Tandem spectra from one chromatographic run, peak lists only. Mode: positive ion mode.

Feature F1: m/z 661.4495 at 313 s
"155.1095","1"
"283.2633","1"
"337.1060","3"
"338.1062","1"
"345.2409","1"
"351.2224","1"
"365.1270","1"
"405.2581","1"
"423.2797","1"
"657.4540","1"
"658.4256","1"
"659.3705","1"
"659.4623","3"
"659.9408","1"
"661.4504","100"

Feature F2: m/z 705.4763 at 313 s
"117.0896","1"
"133.0824","1"
"175.0842","1"
"365.1359","3"
"449.2313","1"
"685.4367","1"
"688.4769","1"
"701.4824","1"
"701.9363","1"
"702.4011","1"
"702.4788","2"
"703.4046","1"
"703.4923","3"
"705.4759","100"

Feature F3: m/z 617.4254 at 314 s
"133.0807","1"
"243.9397","2"
"245.9338","1"
"247.9270","1"
"248.9828","1"
"287.9446","1"
"289.9398","1"
"305.1427","1"
"308.9354","1"
"311.9426","1"
"331.9559","1"
"333.9491","1"
"351.9525","1"
"391.9780","1"
"393.9705","3"
"413.9766","1"
"415.9685","1"
"438.3962","1"
"455.9900","1"
"457.9940","1"
"475.9866","1"
"477.9878","4"
"540.0032","7"
"558.0165","3"
"560.0277","1"
"614.4134","1"
"615.4129","3"
"617.4241","100"

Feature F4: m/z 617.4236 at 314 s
"212.9145","1"
"245.9341","2"
"269.9350","1"
"271.9286","1"
"274.9363","1"
"289.9357","1"
"290.9245","1"
"292.9243","1"
"331.9499","1"
"349.9695","1"
"351.9601","1"
"352.9583","1"
"362.1996","1"
"391.9735","1"
"393.9656","2"
"413.9746","1"
"415.9781","1"
"455.9926","1"
"475.9966","2"
"477.9881","3"
"540.0088","6"
"541.0162","1"
"558.0184","2"
"559.0252","1"
"587.8292","1"
"614.4365","1"
"615.4274","2"
"617.4239","100"

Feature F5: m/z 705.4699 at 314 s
"89.0545","3"
"117.0862","1"
"133.0832","4"
"144.0717","2"
"166.0907","1"
"177.1069","2"
"178.1148","1"
"188.1011","1"
"210.1130","1"
"254.1437","1"
"257.8228","1"
"276.1607","1"
"289.1686","1"
"300.2345","1"
"322.2444","1"
"333.1902","1"
"344.2560","1"
"365.1363","5"
"366.1453","1"
"366.2689","1"
"377.2225","1"
"698.1218","1"
"698.4427","1"
"699.0970","1"
"702.4578","3"
"703.4757","4"
"703.7823","5"
"705.4731","100"

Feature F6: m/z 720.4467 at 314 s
"89.0549","2"
"133.0814","3"
"166.0865","2"
"177.1094","3"
"210.1145","2"
"221.1186","2"
"232.1289","2"
"343.8955","2"
"350.1837","2"
"377.2176","2"
"378.2187","2"
"657.3654","2"
"705.4309","2"
"712.8019","2"
"717.1472","2"
"717.4212","3"
"717.4747","5"
"718.4555","13"
"718.5336","2"
"718.7921","13"
"720.4456","100"

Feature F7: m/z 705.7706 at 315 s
"89.0543","2"
"111.1119","1"
"124.0789","1"
"133.0838","3"
"144.0735","2"
"166.0871","2"
"177.1105","2"
"188.1019","2"
"210.1183","3"
"232.1353","2"
"254.1451","1"
"276.1559","1"
"309.2778","2"
"333.1832","1"
"365.1329","5"
"366.1351","1"
"366.2668","1"
"377.2109","2"
"691.0835","1"
"698.1152","2"
"702.4387","1"
"702.4871","2"
"703.4648","6"
"703.7818","10"
"704.1193","14"
"705.7702","100"

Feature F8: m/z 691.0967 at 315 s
"89.0556","5"
"133.0851","3"
"144.0758","1"
"166.0882","4"
"177.1099","1"
"188.1010","1"
"193.1083","1"
"232.1341","1"
"243.1750","1"
"254.1440","1"
"276.1501","1"
"322.2408","1"
"344.2542","2"
"365.1358","2"
"367.8702","1"
"411.3626","1"
"683.7710","1"
"687.4626","15"
"688.1315","1"
"688.4676","10"
"688.7639","1"
"688.9508","1"
"689.1081","9"
"689.4449","13"
"691.0941","100"

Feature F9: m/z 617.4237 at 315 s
"244.9265","1"
"247.9304","1"
"263.9453","1"
"268.9856","1"
"269.9349","2"
"284.2693","1"
"287.9458","1"
"289.9463","1"
"291.9355","2"
"311.9776","1"
"329.9569","1"
"331.9569","3"
"351.9628","1"
"373.9705","1"
"393.9693","3"
"413.9813","2"
"415.9742","1"
"455.9906","1"
"475.9902","4"
"477.9871","3"
"540.0069","8"
"558.0161","5"
"613.8901","3"
"614.4193","2"
"614.4671","1"
"615.3876","2"
"615.4476","2"
"617.4242","100"

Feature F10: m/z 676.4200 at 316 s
"89.0529","1"
"133.0837","3"
"144.0736","1"
"177.1134","2"
"188.1001","1"
"210.1142","1"
"232.1276","1"
"265.1627","1"
"298.1689","1"
"333.1936","1"
"337.1039","3"
"339.8997","1"
"344.2489","1"
"349.2746","2"
"365.1361","5"
"366.1374","1"
"375.1996","1"
"661.7405","1"
"669.0989","1"
"669.4275","1"
"673.4390","1"
"673.4814","2"
"674.4325","7"
"674.7644","6"
"676.4196","100"

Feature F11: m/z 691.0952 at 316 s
"89.0567","1"
"133.0823","4"
"144.0739","2"
"177.1104","3"
"188.1052","3"
"210.1157","4"
"221.1369","1"
"235.7925","1"
"280.1485","1"
"309.1765","1"
"322.2422","1"
"325.2151","1"
"365.1390","1"
"377.2112","2"
"661.7526","1"
"676.4224","2"
"683.4313","2"
"687.4650","39"
"688.4693","20"
"688.7571","2"
"689.1093","7"
"689.4432","15"
"691.0940","100"

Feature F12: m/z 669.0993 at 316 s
"89.0556","57"
"102.0612","23"
"117.0860","34"
"133.0818","100"
"144.0753","24"
"155.0971","31"
"166.0882","42"
"177.1122","87"
"188.1025","43"
"210.1176","57"
"232.1290","24"
"243.1515","26"
"254.1431","50"
"276.1604","20"
"300.2284","30"
"309.1672","25"
"309.2823","27"
"322.2446","19"
"322.7478","21"
"377.2157","32"
"647.0820","18"
"665.4835","22"
"666.0620","22"
"666.4583","28"
"666.7336","48"
"667.0720","90"
"667.4074","51"
"667.4596","24"

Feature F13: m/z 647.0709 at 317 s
"87.0395","1"
"89.0556","5"
"117.0858","1"
"124.0789","1"
"133.0835","4"
"144.0752","2"
"155.0957","1"
"166.0883","3"
"168.1068","1"
"177.1103","5"
"188.1024","3"
"199.1230","1"
"210.1146","1"
"221.1341","2"
"232.1277","2"
"254.1423","2"
"257.8172","1"
"287.1719","1"
"337.1052","6"
"344.2573","1"
"639.4048","2"
"639.7339","1"
"643.4391","11"
"644.4413","8"
"644.7137","1"
"645.0818","9"
"645.4164","9"
"647.0681","100"

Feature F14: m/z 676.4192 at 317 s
"89.0546","2"
"133.0811","2"
"166.0898","2"
"177.1067","3"
"188.1005","3"
"210.1212","2"
"278.2139","1"
"287.1381","1"
"313.3088","2"
"322.2418","3"
"337.1087","4"
"349.2678","2"
"350.2784","1"
"365.1353","10"
"377.2200","2"
"661.4061","2"
"668.7510","3"
"673.4778","4"
"674.0775","1"
"674.4343","6"
"674.7653","6"
"676.4185","100"

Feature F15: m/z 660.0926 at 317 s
"89.0556","41"
"133.0844","69"
"144.0730","16"
"155.1018","13"
"166.0866","28"
"177.1071","21"
"188.1036","39"
"199.1242","18"
"210.1154","18"
"221.1342","20"
"232.1271","26"
"236.1255","13"
"254.1429","16"
"298.1607","14"
"337.1023","21"
"344.7575","16"
"421.2481","15"
"632.7256","14"
"654.4192","19"
"654.7592","16"
"657.4532","86"
"658.4622","48"
"660.0935","100"

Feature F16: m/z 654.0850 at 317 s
"87.0405","10"
"89.0551","35"
"97.0993","7"
"124.0776","17"
"133.0815","39"
"144.0741","14"
"166.0868","25"
"177.1111","26"
"188.1030","21"
"221.1390","10"
"232.1306","14"
"265.1646","10"
"278.2118","9"
"322.2415","10"
"337.1056","100"
"338.1090","29"
"377.2100","22"
"388.7888","8"
"632.0616","15"
"632.4016","15"
"633.0651","7"
"633.3962","8"
"651.0471","19"
"651.4520","8"
"651.4719","10"
"651.7206","9"
"652.0522","28"
"652.3933","52"

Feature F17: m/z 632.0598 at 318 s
"89.0548","3"
"124.0762","1"
"133.0834","3"
"144.0740","1"
"166.0891","2"
"168.1048","1"
"177.1096","3"
"188.1008","1"
"210.1161","2"
"221.1392","1"
"232.1288","2"
"254.1411","1"
"276.1555","1"
"298.1690","1"
"300.2281","1"
"322.2375","1"
"377.2123","1"
"624.7312","3"
"625.0674","1"
"625.3963","1"
"629.4202","1"
"629.4567","1"
"630.0558","1"
"630.4064","7"
"632.0578","100"

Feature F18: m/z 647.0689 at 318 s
"89.0543","2"
"131.0671","1"
"133.0832","4"
"144.0735","2"
"166.0877","4"
"177.1118","4"
"188.1028","3"
"210.1143","2"
"221.1379","2"
"232.1270","2"
"254.1377","1"
"309.1730","1"
"322.2420","2"
"337.1031","4"
"388.2961","1"
"625.0679","1"
"632.3871","1"
"639.4078","2"
"639.7368","1"
"643.4380","18"
"644.4445","12"
"644.7200","2"
"645.0801","7"
"645.4202","9"
"647.0685","100"

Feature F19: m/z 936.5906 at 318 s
"89.0542","1"
"133.0838","2"
"144.0756","1"
"177.1176","1"
"188.1009","1"
"210.1120","1"
"265.1662","1"
"313.3140","1"
"344.2569","1"
"457.3572","1"
"601.3128","1"
"903.5912","1"
"904.0925","1"
"926.6033","1"
"933.5963","1"
"934.1083","8"
"934.6122","9"
"936.5885","100"

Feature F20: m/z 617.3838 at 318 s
"89.0551","3"
"133.0827","3"
"144.0734","1"
"146.0920","1"
"166.0878","2"
"177.1103","3"
"188.1009","2"
"199.1234","1"
"210.1153","1"
"221.1372","1"
"232.1303","2"
"235.7939","1"
"254.1441","1"
"276.1508","1"
"300.2275","1"
"344.2567","1"
"377.2122","1"
"421.2414","1"
"475.9941","1"
"540.0075","2"
"558.0143","1"
"610.0589","1"
"610.3890","1"
"610.7264","1"
"614.4269","1"
"615.4116","2"
"615.7290","5"
"617.3828","100"

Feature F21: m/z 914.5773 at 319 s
"89.0545","1"
"133.0811","2"
"166.0877","1"
"177.1115","1"
"210.1115","1"
"283.2632","1"
"601.3082","8"
"602.3151","3"
"603.3210","1"
"882.0800","1"
"904.5943","1"
"912.1016","6"
"912.6026","9"
"914.5774","100"

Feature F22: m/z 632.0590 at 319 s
"89.0552","2"
"133.0833","3"
"144.0734","3"
"146.0928","1"
"155.0984","1"
"166.0871","2"
"177.1129","2"
"188.1001","3"
"210.1156","1"
"232.1329","2"
"254.1452","2"
"279.8179","1"
"300.2307","1"
"302.1764","1"
"322.2409","1"
"323.8490","1"
"344.2519","1"
"366.2705","2"
"377.2136","2"
"602.7086","1"
"604.3455","1"
"614.6969","1"
"617.3918","1"
"624.7312","2"
"629.4254","1"
"629.4641","2"
"630.4138","6"
"632.0576","100"

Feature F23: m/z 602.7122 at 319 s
"89.0551","3"
"124.0775","1"
"133.0831","4"
"144.0731","2"
"166.0892","3"
"177.1108","4"
"179.0646","1"
"188.1017","3"
"210.1139","2"
"221.1392","1"
"232.1297","1"
"254.1423","1"
"276.1545","1"
"315.0957","3"
"333.1873","1"
"344.2552","1"
"377.2145","1"
"471.1750","1"
"499.2441","1"
"501.2562","1"
"527.2399","2"
"545.2524","2"
"595.3780","1"
"595.7123","1"
"599.4131","9"
"600.4139","4"
"601.0566","3"
"602.7067","100"

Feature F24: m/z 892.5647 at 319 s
"89.0549","1"
"133.0824","2"
"144.0731","1"
"177.1091","1"
"188.1018","1"
"210.1122","1"
"859.5585","1"
"860.0676","1"
"890.0829","6"
"890.5860","6"
"892.5635","100"

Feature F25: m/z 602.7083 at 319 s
"83.0808","1"
"89.0549","3"
"133.0826","4"
"144.0758","1"
"166.0900","3"
"168.1031","1"
"177.1092","2"
"188.1022","3"
"210.1127","1"
"221.1389","2"
"232.1305","1"
"254.1422","1"
"265.1456","1"
"276.1570","1"
"315.0943","1"
"322.2472","1"
"344.2521","1"
"377.2155","1"
"421.2363","1"
"527.2303","2"
"585.3353","1"
"599.4150","11"
"600.4148","8"
"601.0540","3"
"602.7071","100"

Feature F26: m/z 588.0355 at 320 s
"89.0553","3"
"102.0647","1"
"117.0885","1"
"133.0819","4"
"144.0730","2"
"146.0917","1"
"155.0959","1"
"166.0880","2"
"177.1102","3"
"188.1009","3"
"190.1192","1"
"199.1265","1"
"210.1165","1"
"221.1386","2"
"232.1278","2"
"254.1409","2"
"333.1901","1"
"377.2177","1"
"421.2379","1"
"585.4396","1"
"586.0334","1"
"586.3815","3"
"588.0322","100"

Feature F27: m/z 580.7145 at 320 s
"85.0966","12"
"87.0382","15"
"89.0551","94"
"102.0627","14"
"124.0783","26"
"133.0833","100"
"144.0742","32"
"146.0915","29"
"155.0989","23"
"166.0888","34"
"177.1108","89"
"188.1014","31"
"199.1251","13"
"210.1147","34"
"221.1362","30"
"232.1282","32"
"262.9946","18"
"265.1613","16"
"300.2266","14"
"322.2395","19"
"333.1900","14"
"366.2727","13"
"377.2121","16"
"577.6737","15"
"578.0086","29"
"578.3453","14"
"578.6778","24"
"579.0290","20"

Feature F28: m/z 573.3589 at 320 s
"89.0544","3"
"124.0775","1"
"133.0824","5"
"144.0749","2"
"146.0934","1"
"155.0985","1"
"166.0868","2"
"177.1101","2"
"188.1020","2"
"199.1249","1"
"210.1151","2"
"221.1381","1"
"232.1309","1"
"254.1433","1"
"276.1536","1"
"279.8152","1"
"309.2810","1"
"322.2403","1"
"333.1891","1"
"571.3531","1"
"571.6975","2"
"573.3564","100"

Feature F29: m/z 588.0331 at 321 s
"89.0549","3"
"124.0781","1"
"133.0826","5"
"144.0747","2"
"146.0946","1"
"166.0885","2"
"177.1097","6"
"188.0985","2"
"199.1227","2"
"210.1138","3"
"221.1374","1"
"232.1262","1"
"254.1422","2"
"265.1431","2"
"322.2410","2"
"344.2550","1"
"366.2672","1"
"377.2179","1"
"558.0122","1"
"566.0220","1"
"580.7134","1"
"585.4477","2"
"586.0408","2"
"586.3775","4"
"588.0317","100"

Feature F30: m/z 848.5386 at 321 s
"89.0536","1"
"117.0874","1"
"133.0820","2"
"144.0717","1"
"166.0886","1"
"177.1095","1"
"232.1284","1"
"254.1420","1"
"283.2665","1"
"298.1740","1"
"331.1796","1"
"366.2667","1"
"377.2168","1"
"804.5126","1"
"805.0154","1"
"805.5211","1"
"815.5312","3"
"816.0288","1"
"816.5293","1"
"838.0419","1"
"845.5450","1"
"846.0617","9"
"846.5649","7"
"848.5391","100"

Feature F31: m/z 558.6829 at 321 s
"85.0966","1"
"87.0428","1"
"89.0542","3"
"117.0871","1"
"124.0771","1"
"133.0822","4"
"144.0742","2"
"146.0907","1"
"155.0994","1"
"166.0888","3"
"177.1121","4"
"188.1020","3"
"210.1159","2"
"221.1373","2"
"235.7929","1"
"254.1398","1"
"279.8212","1"
"333.1905","1"
"344.2501","1"
"377.2158","1"
"555.3853","2"
"556.3955","1"
"556.6765","1"
"557.0137","1"
"558.6812","100"

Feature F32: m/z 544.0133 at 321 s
"89.0543","4"
"102.0621","1"
"124.0779","2"
"133.0831","5"
"144.0740","2"
"146.0921","1"
"155.0982","1"
"166.0885","4"
"168.1066","1"
"177.1107","4"
"188.1018","4"
"210.1163","2"
"221.1368","2"
"232.1297","1"
"254.1420","2"
"366.2698","1"
"377.2139","1"
"461.9345","1"
"541.4232","1"
"542.0023","2"
"542.3363","2"
"544.0056","100"

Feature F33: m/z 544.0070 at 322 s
"89.0556","4"
"102.0628","2"
"124.0771","2"
"133.0833","5"
"144.0735","2"
"146.0894","1"
"155.0988","1"
"155.1786","1"
"166.0878","2"
"177.1086","2"
"188.1013","2"
"210.1129","1"
"221.1204","1"
"221.1376","1"
"232.1301","1"
"322.2384","1"
"366.2687","1"
"536.6780","1"
"542.3459","2"
"544.0061","100"

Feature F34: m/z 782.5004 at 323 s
"89.0562","1"
"133.0828","2"
"144.0750","1"
"166.0883","1"
"177.1102","1"
"188.1009","1"
"221.1392","1"
"254.1395","1"
"313.3099","1"
"749.4945","1"
"749.9958","2"
"750.5045","1"
"771.5108","1"
"772.0084","1"
"779.5452","1"
"780.0225","8"
"780.5247","7"
"782.5001","100"

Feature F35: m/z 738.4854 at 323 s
"89.0553","50"
"117.0873","13"
"133.0828","82"
"155.0952","10"
"166.0893","9"
"177.1101","59"
"199.1239","23"
"221.1364","31"
"243.1504","15"
"265.1631","11"
"309.1935","11"
"313.3147","10"
"727.4799","11"
"735.9957","100"
"736.4965","76"

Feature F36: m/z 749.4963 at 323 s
"89.0551","88"
"133.0830","98"
"144.0741","45"
"166.0880","48"
"177.1096","100"
"188.1016","37"
"210.1127","44"
"221.1361","30"
"232.1281","39"
"254.1416","46"
"276.1544","30"
"298.1666","27"
"300.2285","19"
"313.3113","28"
"322.2390","23"
"333.1881","22"
"344.2566","30"
"344.7572","21"
"357.3412","20"
"366.2665","29"
"377.2151","31"
"421.2409","16"
"637.3707","18"
"746.4585","69"
"746.9604","64"
"747.4655","37"
"747.5203","18"
"749.4958","84"

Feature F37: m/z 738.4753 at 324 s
"89.0547","1"
"133.0831","2"
"177.1105","2"
"199.1259","1"
"221.1373","1"
"243.1509","1"
"265.1647","1"
"705.9727","1"
"727.4821","1"
"727.9836","1"
"735.9958","8"
"736.4980","7"
"738.4738","100"

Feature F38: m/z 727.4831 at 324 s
"89.0552","87"
"117.0880","16"
"133.0834","100"
"144.0739","27"
"166.0882","63"
"177.1102","55"
"188.1005","36"
"210.1156","41"
"221.1373","29"
"232.1289","31"
"254.1411","40"
"276.1565","39"
"298.1716","22"
"300.2274","16"
"313.3056","17"
"322.2418","23"
"333.1877","22"
"344.2554","27"
"344.7578","19"
"366.2687","28"
"377.2151","24"
"421.2395","19"
"615.3575","18"
"724.4479","76"
"724.9495","67"
"725.4496","42"
"725.9490","18"
"727.4852","61"

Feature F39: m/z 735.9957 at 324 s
"89.0550","27"
"133.0820","31"
"144.0736","10"
"155.0983","5"
"166.0886","13"
"177.1107","30"
"188.1021","12"
"210.1173","7"
"221.1385","10"
"232.1281","6"
"254.1410","5"
"265.1655","5"
"269.2823","4"
"276.1559","4"
"300.2265","4"
"313.3088","5"
"322.2392","5"
"377.2134","11"
"705.4620","11"
"705.9719","16"
"706.4740","10"
"727.4818","9"
"727.9821","8"
"728.4886","5"
"733.5114","5"
"734.0161","4"
"735.9935","100"

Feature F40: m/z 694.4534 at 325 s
"89.0552","2"
"117.0875","1"
"124.0783","1"
"133.0827","4"
"155.0972","1"
"177.1105","3"
"199.1257","1"
"221.1372","2"
"243.1520","1"
"265.1654","1"
"683.4562","1"
"683.9562","1"
"691.4962","1"
"691.9694","5"
"692.4721","4"
"694.4474","100"

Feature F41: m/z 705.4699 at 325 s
"89.0545","78"
"117.0877","17"
"133.0830","100"
"144.0747","28"
"166.0885","62"
"177.1102","52"
"188.1023","35"
"210.1151","34"
"221.1381","21"
"232.1294","40"
"254.1412","24"
"276.1555","26"
"298.1698","13"
"300.2265","18"
"313.3112","20"
"322.2426","24"
"333.1891","20"
"344.2570","27"
"357.3365","24"
"366.2674","21"
"377.2157","25"
"388.2793","13"
"593.3488","20"
"702.4336","63"
"702.9362","57"
"703.4400","27"
"703.9398","14"
"705.4692","57"

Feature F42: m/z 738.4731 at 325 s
"89.0554","2"
"133.0824","3"
"144.0762","1"
"166.0878","1"
"177.1103","2"
"188.1034","1"
"199.1253","1"
"210.1150","1"
"221.1403","1"
"232.1271","1"
"254.1473","1"
"265.1648","1"
"276.1526","1"
"298.1691","1"
"322.2427","1"
"344.2546","1"
"357.3388","1"
"377.2132","1"
"705.4677","2"
"705.9725","2"
"706.4703","1"
"727.4798","1"
"727.9891","1"
"728.4879","1"
"735.5212","14"
"735.9937","7"
"736.5157","9"
"738.4733","100"

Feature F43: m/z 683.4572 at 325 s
"89.0544","71"
"117.0874","16"
"133.0829","100"
"144.0741","36"
"166.0882","46"
"177.1101","60"
"188.1018","49"
"210.1156","46"
"221.1371","20"
"232.1287","53"
"254.1434","42"
"265.1650","10"
"276.1543","24"
"298.1693","23"
"300.2285","17"
"313.3076","22"
"322.2440","31"
"322.7434","11"
"333.1908","13"
"344.2551","24"
"344.7568","15"
"366.2677","25"
"377.2160","18"
"571.3348","18"
"571.8309","13"
"680.4199","17"
"680.9223","13"
"683.4597","55"

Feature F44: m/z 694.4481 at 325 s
"89.0546","1"
"133.0834","2"
"177.1109","2"
"210.1154","1"
"221.1378","1"
"243.1514","1"
"265.1664","1"
"661.4427","1"
"661.9457","1"
"683.4554","1"
"683.9585","1"
"684.4575","1"
"691.4980","2"
"691.9695","7"
"692.4745","6"
"694.4479","100"

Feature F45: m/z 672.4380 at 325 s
"89.0548","2"
"133.0827","3"
"155.0969","1"
"166.0876","1"
"177.1105","3"
"199.1234","1"
"221.1369","2"
"243.1516","1"
"265.1657","1"
"313.3098","1"
"661.4429","1"
"661.9458","1"
"669.9567","5"
"670.4586","4"
"672.4343","100"

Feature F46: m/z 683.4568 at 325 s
"85.0965","27"
"89.0548","99"
"117.0876","25"
"133.0827","100"
"144.0741","41"
"166.0883","54"
"177.1095","78"
"188.1017","47"
"210.1148","55"
"221.1367","32"
"232.1278","48"
"254.1416","38"
"276.1552","23"
"300.2278","19"
"313.3115","24"
"322.2424","23"
"322.7441","17"
"333.1901","18"
"344.2550","36"
"366.2680","23"
"377.2152","29"
"388.2773","17"
"421.2389","25"
"571.3295","20"
"680.4211","81"
"680.9238","60"
"681.4216","44"
"683.4567","51"

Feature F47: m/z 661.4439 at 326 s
"85.0966","15"
"89.0548","90"
"117.0876","18"
"133.0827","100"
"144.0742","40"
"166.0880","70"
"177.1109","71"
"188.1020","61"
"210.1143","40"
"221.1374","26"
"232.1283","53"
"254.1431","42"
"265.1661","13"
"276.1549","30"
"300.2265","19"
"313.3094","15"
"322.2408","25"
"333.1899","20"
"344.2539","27"
"344.7574","12"
"366.2700","17"
"377.2163","25"
"421.2411","16"
"549.3187","16"
"549.8223","11"
"658.4069","19"
"658.9166","11"
"661.4452","51"

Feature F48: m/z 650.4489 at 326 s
"85.0961","7"
"87.0396","9"
"89.0550","54"
"102.0632","9"
"117.0866","8"
"124.0771","10"
"131.0672","9"
"133.0830","100"
"134.0875","8"
"144.0742","6"
"146.0910","7"
"155.0969","24"
"177.1106","77"
"178.1139","6"
"199.1240","28"
"221.1372","40"
"243.1507","17"
"265.1656","20"
"313.3111","13"
"353.2160","7"
"357.3373","7"
"538.3297","8"
"639.4300","10"
"647.3436","6"
"647.4673","23"
"647.9449","36"
"648.4456","34"
"648.9448","12"

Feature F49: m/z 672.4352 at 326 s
"89.0549","1"
"133.0827","2"
"177.1099","2"
"188.1015","1"
"199.1238","1"
"221.1380","1"
"243.1512","1"
"639.4296","1"
"639.9319","1"
"661.4464","1"
"661.9443","1"
"669.9570","6"
"670.4588","5"
"672.4348","100"

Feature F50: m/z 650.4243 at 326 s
"89.0546","2"
"133.0827","3"
"155.0973","1"
"177.1107","3"
"199.1248","1"
"221.1376","1"
"243.1510","1"
"265.1656","1"
"313.3116","1"
"639.4293","1"
"639.9329","1"
"647.3393","1"
"647.4706","3"
"647.9431","4"
"648.4485","3"
"650.4214","100"

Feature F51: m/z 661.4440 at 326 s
"85.0955","11"
"89.0549","75"
"117.0877","13"
"133.0822","100"
"134.0856","13"
"144.0745","37"
"166.0890","37"
"177.1101","61"
"188.1020","52"
"210.1158","29"
"221.1382","20"
"232.1289","37"
"254.1419","33"
"276.1538","25"
"298.1671","15"
"300.2284","16"
"313.3087","16"
"322.2414","22"
"333.1874","12"
"344.2539","18"
"366.2690","13"
"377.2155","19"
"421.2387","16"
"549.3209","16"
"658.4086","66"
"658.9077","44"
"659.4124","29"
"661.4442","43"

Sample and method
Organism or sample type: Homo sapiens
Mass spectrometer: maXis
Material: skin
Clinical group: healthy
Project: DrugMetabolism
Keywords: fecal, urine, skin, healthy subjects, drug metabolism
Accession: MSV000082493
